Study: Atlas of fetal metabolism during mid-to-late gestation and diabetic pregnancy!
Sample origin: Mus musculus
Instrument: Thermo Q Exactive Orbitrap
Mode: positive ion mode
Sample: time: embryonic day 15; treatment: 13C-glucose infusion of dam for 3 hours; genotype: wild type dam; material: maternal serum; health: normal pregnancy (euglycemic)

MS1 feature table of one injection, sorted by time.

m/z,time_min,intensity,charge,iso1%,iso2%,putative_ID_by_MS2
168.945,16.50,2.6e7,1,1,1,
234.917,16.50,1.4e7,1,2,1,
296.917,16.50,8.9e6,1,4,2,
274.909,16.50,7.6e6,1,3,2,
318.899,16.50,6.0e6,1,4,2,
380.899,16.50,4.4e6,1,5,3,
274.935,16.50,3.6e6,1,4,2,
358.917,16.50,3.1e6,1,5,3,
526.881,16.50,3.1e6,1,7,4,
212.935,16.50,3.0e6,1,2,1,
340.880,16.50,2.8e6,1,3,2,
106.972,16.50,2.1e6,1,1,-,
402.881,16.50,2.1e6,1,5,3,
464.881,16.50,2.0e6,1,5,3,
252.927,16.50,1.9e6,1,2,-,
548.863,16.50,1.7e6,1,8,4,
486.863,16.50,1.3e6,1,7,3,
632.845,16.50,1.3e6,1,10,5,
380.873,16.50,1.2e6,1,4,-,
610.863,16.50,1.2e6,1,8,4,
442.899,16.50,1.1e6,1,7,3,
424.863,16.50,1.0e6,1,5,-,
694.845,16.50,9.2e5,1,10,6,
716.827,16.50,8.8e5,1,11,6,
570.845,16.50,8.2e5,1,7,5,
446.844,16.50,7.4e5,1,7,-,
800.809,16.50,6.2e5,1,12,5,
654.827,16.50,5.5e5,1,9,-,
778.827,16.50,5.3e5,1,10,5,
208.938,16.50,4.8e5,-,-,-,
884.791,16.50,4.3e5,1,12,-,
508.845,16.50,3.9e5,1,6,-,
738.809,16.50,3.3e5,1,11,-,
676.808,16.50,3.1e5,1,12,-,
592.826,16.50,3.0e5,-,-,-,
128.937,16.55,5.7e5,-,-,-,
128.958,16.55,4.0e5,-,-,-,
128.970,16.55,3.5e5,-,-,-,
128.991,16.61,5.7e5,-,-,-,
128.916,16.61,3.9e5,-,-,-,
144.927,16.66,2.1e7,-,-,-,
648.819,16.66,3.6e5,1,10,-,
78.956,16.72,1.9e6,-,-,-,
290.883,16.72,1.9e6,-,-,-,
334.872,16.72,1.6e6,1,4,6,
396.873,16.72,1.2e6,1,5,6,
542.855,16.72,1.0e6,1,7,9,
356.854,16.72,7.5e5,-,-,-,
418.854,16.72,5.0e5,-,-,-,
480.855,16.72,4.7e5,1,8,7,
564.837,16.72,4.5e5,1,8,9,
396.847,16.72,4.0e5,-,-,-,
458.873,16.72,3.7e5,-,-,-,
94.930,16.72,3.6e5,-,-,-,
502.836,16.72,3.4e5,-,-,-,
626.837,16.72,3.2e5,-,-,-,
184.919,16.77,9.2e6,1,1,7,
250.891,16.77,4.7e6,1,2,6,
312.891,16.77,2.6e6,1,4,6,
228.909,16.77,1.6e6,1,2,7,
290.909,16.77,1.0e6,1,4,5,
374.891,16.77,7.6e5,1,6,6,
268.901,16.77,5.8e5,-,-,-,
580.810,16.77,3.4e5,-,-,-,
144.945,16.77,3.1e5,-,-,-,
146.925,16.83,2.0e6,-,-,-,
306.857,16.83,1.1e6,1,2,15,
350.846,16.83,9.9e5,1,4,12,
412.846,16.83,7.3e5,1,4,15,
558.829,16.83,7.3e5,1,7,17,
372.828,16.83,4.2e5,-,-,-,
474.847,16.83,3.5e5,-,-,-,
496.828,16.83,3.2e5,-,-,-,
145.930,16.83,3.1e5,-,-,-,
200.893,16.88,4.8e6,1,1,14,
78.956,16.88,3.1e6,-,-,-,
266.864,16.88,3.0e6,1,2,13,
328.864,16.88,1.6e6,1,4,14,
244.883,16.88,9.2e5,-,-,-,
122.945,16.88,8.7e5,-,-,-,
306.883,16.88,7.3e5,1,5,15,
366.820,16.88,5.0e5,-,-,-,
428.820,16.88,4.9e5,-,-,-,
574.802,16.88,4.9e5,1,7,23,
390.865,16.88,4.3e5,-,-,-,
596.784,16.88,2.9e5,-,-,-,
160.901,16.93,1.5e7,1,1,15,
282.838,16.93,1.5e6,1,2,19,
344.838,16.93,8.2e5,1,4,20,
260.857,16.93,7.9e5,-,-,-,
322.831,16.93,5.1e5,-,-,-,
216.867,16.99,1.2e6,-,-,-,
322.856,16.99,4.1e5,-,-,-,
298.812,16.99,4.0e5,-,-,-,
94.930,17.04,2.1e6,-,-,-,
96.928,17.04,3.3e5,-,-,-,
176.875,17.10,3.3e6,1,1,22,
138.919,17.10,5.3e5,-,-,-,
94.930,17.21,2.0e6,-,-,-,
250.050,17.27,6.4e5,1,7,9,C7H17KNO4S+
168.945,17.90,3.1e5,-,-,-,
171.112,20.65,3.7e5,-,-,-,C8H15N2O2+
234.076,22.80,5.4e5,1,7,7,C7H17NNaO4S+
276.195,23.08,4.4e5,1,18,-,C17H26NO2+
202.179,23.30,4.2e5,1,11,-,
